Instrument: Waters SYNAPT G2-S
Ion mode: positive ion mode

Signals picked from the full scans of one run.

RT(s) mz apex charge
730 126.055 1.2e3 -
730 152.057 7.8e2 -
730 487.504 6.2e2 -
730 256.117 5.9e2 -
730 210.112 4.6e2 -
730 811.267 4.5e2 -
731 136.062 2.3e3 1
731 375.097 8.4e2 -
731 359.123 5.8e2 -
731 402.097 5.6e2 -
732 283.128 1.3e3 -
732 240.231 6.6e2 -
732 626.287 6.6e2 -
732 724.342 5.1e2 -
732 488.160 4.9e2 -
732 446.133 4.5e2 -
732 644.258 4.3e2 -
733 284.330 1.1e3 -
733 253.154 5.3e2 -
733 124.087 4.6e2 -
734 835.235 5.0e2 -
734 801.372 4.7e2 2
735 255.133 6.7e2 -
735 151.626 6.0e2 -
735 746.271 4.4e2 -
736 488.214 5.2e2 -
737 433.977 7.1e2 -
737 687.198 6.3e2 -
737 156.066 6.3e2 -
737 660.232 4.6e2 -
739 487.211 2.2e3 -
739 831.301 7.2e2 -
739 402.123 4.5e2 -
740 385.145 1.8e3 -
740 643.256 7.7e2 -
740 729.290 5.6e2 -
741 573.193 1.1e3 -
741 471.182 1.0e3 -
741 213.073 5.9e2 -
745 115.293 8.1e2 -
745 117.904 4.8e2 -
747 115.264 1.0e3 -
747 182.081 9.3e2 -
747 833.231 7.9e2 -
747 115.408 7.2e2 -
747 115.948 6.6e2 -
747 182.042 6.3e2 -
747 115.475 6.2e2 -
747 182.123 6.1e2 -
748 182.268 9.5e2 -
748 182.819 9.1e2 -
748 182.214 7.0e2 -
748 182.100 7.0e2 -
748 115.212 6.1e2 -
748 115.221 5.9e2 -
748 115.442 5.1e2 -
749 182.232 1.7e3 -
749 182.114 1.3e3 -
749 115.402 1.3e3 -
749 115.320 1.1e3 -
749 115.461 1.1e3 -
749 115.309 1.1e3 -
749 115.451 9.3e2 -
749 115.369 9.3e2 -
749 182.156 8.1e2 -
749 115.380 8.0e2 -
749 115.216 7.9e2 -
749 115.748 6.8e2 -
749 115.922 6.3e2 -
749 449.200 4.3e2 -
750 182.090 1.7e3 -
750 115.352 1.3e3 -
750 115.844 1.3e3 -
750 182.200 1.2e3 -
750 115.665 1.2e3 -
750 115.431 1.1e3 -
750 115.413 1.1e3 -
750 182.150 8.9e2 -
750 182.077 8.9e2 -
750 115.339 8.8e2 -
750 115.398 8.0e2 -
750 183.002 7.6e2 -
750 182.881 7.5e2 -
750 182.242 7.1e2 -
750 182.049 7.1e2 -
750 115.553 5.7e2 -
751 115.346 1.5e3 -
751 182.747 1.4e3 -
751 115.695 1.4e3 -
751 115.387 9.8e2 -
751 182.205 9.7e2 -
751 115.497 9.6e2 -
751 115.712 9.5e2 -
751 182.549 9.3e2 -
751 182.308 8.6e2 -
751 182.901 8.4e2 -
751 115.882 8.1e2 -
751 115.436 8.0e2 -
751 115.471 7.7e2 -
751 182.956 7.2e2 -
